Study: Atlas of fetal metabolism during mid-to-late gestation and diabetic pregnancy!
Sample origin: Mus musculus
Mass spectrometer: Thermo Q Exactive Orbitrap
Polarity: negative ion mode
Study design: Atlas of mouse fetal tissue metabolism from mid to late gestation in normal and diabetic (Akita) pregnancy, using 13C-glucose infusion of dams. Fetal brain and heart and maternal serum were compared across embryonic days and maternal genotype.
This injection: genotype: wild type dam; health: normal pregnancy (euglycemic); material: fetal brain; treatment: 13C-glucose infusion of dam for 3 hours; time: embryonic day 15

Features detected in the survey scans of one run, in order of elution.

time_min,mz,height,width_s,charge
3.94,302.063,4.9e4,13,-
3.94,150.021,4.6e4,41,-
3.94,411.107,4.0e4,41,-
3.94,84.950,3.6e4,16,-
3.94,74.023,3.3e4,35,-
3.94,351.130,2.6e4,19,-
3.94,129.998,1.7e4,105,-
3.94,470.006,1.6e4,76,-
3.94,124.006,1.5e4,29,-
3.99,88.999,2.0e5,16,-
3.99,147.043,1.0e5,22,-
3.99,79.955,1.0e5,38,-
3.99,183.041,4.5e4,32,-
3.99,258.078,3.8e4,22,-
3.99,327.083,3.1e4,44,-
3.99,163.038,2.7e4,28,-
3.99,250.074,2.5e4,48,-
3.99,197.956,2.2e4,143,-
3.99,106.039,2.2e4,19,-
4.05,350.107,1.0e5,41,1
4.05,296.098,1.0e5,38,-
4.05,338.035,8.2e4,29,-
4.05,327.022,7.5e4,19,-
4.05,292.139,5.2e4,48,-
4.05,201.056,4.0e4,32,-
4.05,164.049,3.6e4,25,-
4.05,164.063,3.4e4,19,-
4.05,199.037,3.2e4,38,-
4.05,279.067,3.2e4,19,-
4.05,170.019,3.0e4,41,-
4.05,298.158,2.8e4,32,-
4.05,110.023,2.7e4,269,-
4.05,224.081,2.4e4,259,-
4.05,248.052,2.2e4,19,-
4.05,293.142,2.2e4,35,-
4.05,422.071,2.2e4,41,-
4.05,257.923,2.2e4,83,-
4.05,251.077,2.1e4,32,-
4.05,181.076,1.4e4,22,-
4.10,87.007,2.1e5,35,1
4.10,188.050,1.8e5,29,-
4.10,192.064,8.9e4,29,-
4.10,115.019,8.6e4,32,-
4.10,412.101,7.6e4,19,-
4.10,93.034,7.0e4,29,-
4.10,287.988,5.9e4,32,-
4.10,404.128,5.4e4,29,-
4.10,192.996,5.1e4,29,-
4.10,410.155,4.4e4,19,-
4.10,133.030,4.0e4,35,-
4.10,425.118,2.6e4,19,-
4.10,336.897,2.6e4,115,-
4.10,434.139,2.4e4,16,-
4.10,164.033,2.3e4,61,-
4.10,249.148,2.0e4,222,-
4.10,135.049,1.7e4,32,-
4.15,90.035,2.3e5,19,-
4.15,408.139,8.5e4,29,-
4.15,433.071,6.0e4,32,-
4.15,223.017,5.7e4,41,-
4.15,211.007,4.3e4,25,-
4.15,91.053,3.8e4,23,-
4.15,182.929,3.6e4,67,-
4.15,166.956,3.3e4,51,-
4.15,158.125,2.5e4,151,-
4.15,118.029,2.2e4,25,-
4.15,366.961,2.1e4,19,-
4.21,89.035,2.3e5,22,-
4.21,90.035,2.3e5,19,1
4.21,92.056,2.2e5,29,-
4.21,243.061,1.6e5,35,1
4.21,217.034,1.4e5,32,-
4.21,92.044,1.2e5,29,-
4.21,223.038,1.1e5,32,-
4.21,90.048,9.8e4,29,-
4.21,91.052,6.8e4,29,-
4.21,328.044,5.2e4,35,-
4.21,320.090,4.2e4,35,-
4.21,179.054,3.8e4,35,-
4.21,219.041,3.8e4,29,-
4.21,269.977,3.2e4,29,-
4.21,301.139,2.9e4,51,-
4.21,187.012,2.7e4,22,-
4.21,361.148,2.6e4,136,-
4.21,137.025,2.3e4,194,-
4.21,454.147,2.2e4,22,-
4.21,220.145,2.1e4,148,-
4.26,224.021,2.2e5,26,1
4.26,288.984,2.0e5,32,1
4.26,89.028,1.9e5,38,-
4.26,90.029,1.1e5,23,-
4.26,270.974,1.1e5,32,-
4.26,222.014,1.1e5,29,-
4.26,92.045,1.0e5,32,-
4.26,182.969,7.7e4,95,-
4.26,233.082,5.2e4,23,-
4.26,227.031,3.8e4,16,-
4.26,99.007,3.7e4,57,-
4.26,265.043,3.6e4,26,-
4.26,173.956,2.9e4,29,-
4.26,232.923,2.8e4,29,-
4.26,267.058,2.6e4,19,-
4.26,341.078,2.2e4,22,-
4.26,168.057,2.2e4,133,-
4.26,334.025,1.9e4,32,-
4.26,78.994,1.8e4,29,-
4.26,260.128,1.7e4,166,-
4.26,100.002,1.7e4,51,-
4.31,89.030,2.3e5,26,1
4.31,92.009,1.7e5,19,-
4.31,90.036,1.3e5,23,-
4.31,92.027,1.2e5,35,-
4.31,92.039,1.1e5,23,-
4.31,291.995,8.2e4,29,-
4.31,94.048,7.4e4,29,-
4.31,174.039,6.1e4,38,-
4.31,258.920,5.7e4,150,-
4.31,239.038,4.7e4,29,-
4.31,89.005,4.6e4,35,-
4.31,149.054,4.3e4,38,-
4.31,435.086,3.7e4,26,-
4.31,273.984,3.6e4,26,-
4.31,166.060,3.4e4,22,-
4.31,182.946,3.1e4,57,-
4.31,93.045,2.9e4,29,-
4.31,413.165,2.9e4,19,-
4.31,94.969,2.5e4,92,-
4.31,230.113,2.5e4,35,-
4.31,229.092,2.2e4,19,-
4.31,290.998,2.0e4,13,-
4.36,226.082,1.4e5,29,1
4.36,130.069,1.2e5,19,-
4.36,130.040,6.1e4,10,-
4.36,374.155,6.0e4,13,-
4.36,174.075,4.7e4,54,-
4.36,217.051,4.4e4,26,-
4.36,279.037,4.1e4,32,-
4.36,343.061,3.0e4,26,-
4.36,278.069,2.8e4,38,-
4.36,110.034,2.8e4,45,-
4.36,242.102,2.8e4,161,-
4.36,188.059,2.7e4,23,-
4.36,210.079,2.7e4,275,-
4.36,342.012,2.1e4,13,-
4.36,122.071,2.1e4,29,-
4.36,226.952,1.4e4,26,-
4.42,396.069,1.4e5,16,-
4.42,298.022,1.2e5,26,-
4.42,130.101,1.2e5,16,-
4.42,169.016,9.8e4,26,-
4.42,118.049,5.7e4,57,-
4.42,324.164,5.3e4,22,-
4.42,398.085,5.0e4,16,-
4.42,304.051,4.6e4,19,-
4.42,325.965,4.5e4,16,-
4.42,145.012,3.9e4,42,-
4.42,248.076,3.7e4,48,-
4.42,130.094,3.4e4,35,-
4.42,291.088,3.1e4,13,-
4.42,253.118,2.9e4,19,-
4.42,481.191,2.7e4,32,-
4.42,159.076,2.6e4,29,-
4.42,94.989,2.4e4,222,-
4.42,157.011,2.1e4,23,-
4.42,159.028,2.0e4,54,-
4.42,197.020,1.9e4,29,-
4.42,153.000,1.8e4,26,-
4.42,202.016,1.4e4,22,-
4.47,207.076,2.0e5,26,1
4.47,372.103,7.8e4,19,-
4.47,130.091,7.7e4,38,-
4.47,301.999,6.4e4,32,-
4.47,90.029,6.1e4,29,-
4.47,152.022,3.7e4,26,-
4.47,184.988,2.9e4,26,-
4.47,231.097,2.7e4,26,-
4.47,173.982,2.6e4,22,-
4.47,166.031,2.6e4,57,-
4.47,144.044,2.4e4,23,-
4.47,236.058,1.9e4,26,-
4.47,151.039,1.9e4,57,-
4.53,308.072,1.4e5,19,-
4.53,130.046,6.5e4,41,-
4.53,196.071,5.5e4,32,-
4.53,130.090,5.0e4,38,-
4.53,142.994,3.1e4,35,-
4.53,272.107,2.9e4,26,-
4.53,128.018,2.6e4,19,-
4.53,132.047,2.5e4,32,-
4.53,447.207,2.3e4,32,-
4.53,184.071,1.8e4,23,-
4.53,467.222,1.8e4,16,-
4.53,205.158,1.7e4,89,-
4.58,322.112,1.6e5,32,1
4.58,130.070,1.4e5,29,-
4.58,146.964,1.3e5,16,-
4.58,281.097,1.2e5,19,-
4.58,235.952,1.0e5,19,-
4.58,270.100,9.9e4,32,-
4.58,182.936,9.8e4,48,-
4.58,280.077,9.5e4,16,-
4.58,348.089,8.7e4,32,-
4.58,411.125,5.8e4,38,-
4.58,131.044,5.5e4,32,-
4.58,130.126,4.8e4,26,-
4.58,220.117,4.5e4,35,-
4.58,184.932,3.8e4,114,-
4.58,183.030,3.8e4,26,-
4.58,273.075,3.6e4,19,-
4.58,267.082,3.4e4,16,-
4.58,182.973,3.3e4,183,-
4.58,130.075,3.3e4,29,-
4.58,130.092,3.2e4,38,-
4.58,283.087,3.2e4,16,-
4.58,286.089,3.1e4,29,-
4.58,256.066,2.5e4,16,-
4.58,350.096,2.3e4,29,-
4.58,551.204,2.0e4,16,-
4.58,253.030,1.6e4,16,-
4.58,226.073,1.4e4,23,-
4.63,158.117,2.2e5,35,1
4.63,236.003,1.3e5,29,-
4.63,176.055,1.0e5,32,-
4.63,160.124,6.9e4,35,-
4.63,444.196,3.0e4,25,-
4.63,205.089,3.0e4,51,-
4.63,150.015,2.9e4,25,-
4.63,179.065,2.7e4,29,-
4.63,386.118,2.7e4,29,-
4.63,300.118,2.6e4,22,-
4.63,182.048,2.6e4,22,-
4.63,310.128,2.2e4,57,-
4.63,182.976,2.2e4,142,-
4.63,142.085,1.9e4,41,-
4.63,269.211,1.5e4,79,-
4.69,264.108,2.2e5,32,1
4.69,112.022,5.3e4,64,-
4.69,250.067,4.3e4,22,-
4.69,256.092,1.8e4,38,-
4.74,156.011,1.4e5,28,-
4.74,253.049,1.3e5,25,-
4.74,130.101,1.2e5,19,-
4.74,144.974,8.2e4,51,-
4.74,157.015,6.1e4,28,-
4.74,280.084,5.8e4,35,-
4.74,189.086,5.5e4,25,-
4.74,127.050,5.3e4,25,-
4.74,170.100,4.8e4,64,-
4.74,131.083,4.6e4,42,-
4.74,184.096,3.6e4,31,-
4.74,130.106,3.4e4,32,-
4.74,185.091,2.8e4,35,-
4.74,128.049,2.7e4,25,-
4.74,160.948,2.5e4,70,-
4.74,112.013,2.5e4,19,-
4.74,201.111,2.3e4,38,-
4.74,244.117,1.9e4,51,-
4.74,113.025,1.7e4,22,-
4.74,113.059,1.5e4,41,-
4.74,349.093,1.5e4,25,-
4.74,131.008,1.3e4,16,-
4.74,177.039,1.3e4,19,-
4.79,342.121,8.8e4,19,-
4.79,130.071,7.9e4,25,-
4.79,182.954,7.6e4,38,-
4.79,146.063,7.4e4,25,-
4.79,130.124,7.3e4,41,-
4.79,198.053,6.2e4,25,-
4.79,148.061,5.5e4,25,-
4.79,390.132,3.4e4,25,-
4.79,130.065,3.0e4,32,-
4.79,215.102,2.9e4,32,-
4.79,310.095,2.7e4,29,-
4.79,231.022,2.6e4,16,-
4.79,390.113,2.5e4,42,-
4.79,296.072,2.4e4,19,-
4.79,213.076,2.1e4,142,-
4.79,233.020,1.9e4,16,-
4.79,584.300,1.5e4,13,-
4.79,154.060,1.4e4,22,-
4.79,177.058,1.4e4,16,-
4.85,150.038,2.1e5,22,-
4.85,322.007,9.7e4,22,-
4.85,182.937,9.4e4,16,-
4.85,188.035,7.9e4,22,-
4.85,146.091,7.3e4,13,-
4.85,244.030,7.1e4,19,-
4.85,148.023,5.7e4,19,-
4.85,148.089,4.6e4,16,-
4.85,145.997,4.6e4,22,-
4.85,319.075,3.9e4,16,-
4.85,232.025,3.5e4,16,-
4.85,283.132,3.4e4,22,-
4.85,209.040,3.1e4,22,-
4.85,265.121,3.1e4,13,-
4.85,278.123,2.9e4,28,-
4.85,337.086,2.6e4,19,-
4.85,185.026,2.4e4,110,-
4.85,82.028,2.4e4,22,-
4.85,158.018,2.3e4,25,-
4.85,359.130,2.3e4,16,-
4.85,266.061,2.2e4,16,-
4.85,211.107,2.2e4,54,-
4.85,322.058,1.9e4,13,-
4.85,95.023,1.9e4,19,-
4.85,138.986,1.9e4,85,-
4.85,325.112,1.8e4,22,-
4.85,95.003,1.7e4,44,-
4.85,146.068,1.7e4,16,-
4.85,201.086,1.6e4,22,-
4.90,74.023,1.6e5,25,-
4.90,192.032,1.3e5,50,-
4.90,293.098,7.6e4,16,-
4.90,104.034,6.0e4,25,-
4.90,210.042,4.7e4,28,-
4.90,139.013,4.4e4,25,-
4.90,100.039,4.2e4,25,-
4.90,182.011,4.1e4,25,-
4.90,404.165,4.0e4,53,-
4.90,168.026,3.8e4,28,-
4.90,148.036,3.7e4,19,-
4.90,317.099,3.2e4,25,-
4.90,418.181,2.8e4,47,-
4.90,147.041,2.7e4,22,-
4.90,84.044,2.0e4,16,-
4.90,153.029,1.5e4,22,-
4.95,267.072,1.8e5,28,1
4.95,320.009,8.1e4,22,-
4.95,126.903,5.5e4,22,-
4.95,176.000,5.0e4,22,-
4.95,406.196,4.6e4,16,-
4.95,209.022,4.1e4,22,-
4.95,320.060,3.8e4,22,-
4.95,146.049,3.0e4,16,-
4.95,134.026,2.7e4,16,-
4.95,216.097,2.6e4,25,-
4.95,357.132,2.6e4,19,-
4.95,134.081,2.2e4,28,-
4.95,203.090,2.1e4,19,-
4.95,70.028,1.9e4,12,-
4.95,219.097,1.7e4,16,-
4.95,120.037,1.7e4,44,-
4.95,229.070,1.2e4,25,-
5.00,225.063,1.9e5,25,1
5.00,320.160,1.2e5,19,-
5.00,414.168,1.1e5,22,1
5.00,146.023,6.5e4,50,-
5.00,125.005,4.5e4,21,-
5.00,265.056,3.5e4,19,-
5.00,206.076,3.4e4,28,-
5.00,429.152,3.4e4,16,-
5.00,241.037,2.7e4,28,-
5.00,116.049,2.6e4,21,-
5.00,436.150,2.5e4,19,-
5.00,367.116,2.1e4,56,-
5.05,155.044,8.7e4,25,-
5.05,298.955,7.2e4,18,-
5.05,180.032,4.4e4,25,-
5.05,315.037,4.1e4,15,-
5.05,230.102,3.8e4,37,-
5.05,299.006,3.6e4,18,-
5.05,125.989,3.3e4,15,-
5.05,336.077,3.1e4,15,-
5.05,185.020,2.8e4,25,-
5.05,338.071,2.7e4,22,-
5.05,359.074,2.6e4,34,-
5.05,392.125,1.7e4,12,-
5.05,253.216,1.7e4,72,-
5.05,141.065,1.6e4,21,-
5.11,425.107,9.3e4,25,1
5.11,346.089,9.3e4,18,-
5.11,403.110,8.6e4,15,-
5.11,344.073,6.2e4,15,-
5.11,137.034,4.5e4,34,-
5.11,387.115,4.1e4,15,-
5.11,316.115,4.1e4,18,-
5.11,329.064,3.7e4,12,-
5.11,124.985,2.7e4,18,-
5.11,437.167,2.6e4,19,-
5.11,392.077,2.3e4,19,-
5.11,368.071,2.3e4,15,-
5.11,350.108,2.2e4,16,-
5.11,203.071,2.1e4,18,-
5.11,172.096,1.2e4,41,-
5.16,389.083,2.3e5,18,-
5.16,259.129,1.2e5,31,-
5.16,122.974,9.9e4,79,-
5.16,225.054,7.3e4,69,-
5.16,154.049,7.1e4,31,-
5.16,199.024,6.6e4,31,-
5.16,373.052,6.0e4,41,-
5.16,347.016,5.3e4,22,-
5.16,199.076,5.1e4,22,-
5.16,203.113,2.9e4,21,-
5.16,187.059,2.5e4,148,-
5.16,447.089,1.9e4,15,-
5.16,379.990,1.9e4,35,-
5.16,142.064,1.8e4,15,-
5.16,459.172,1.7e4,12,-
5.21,303.010,2.2e5,28,1
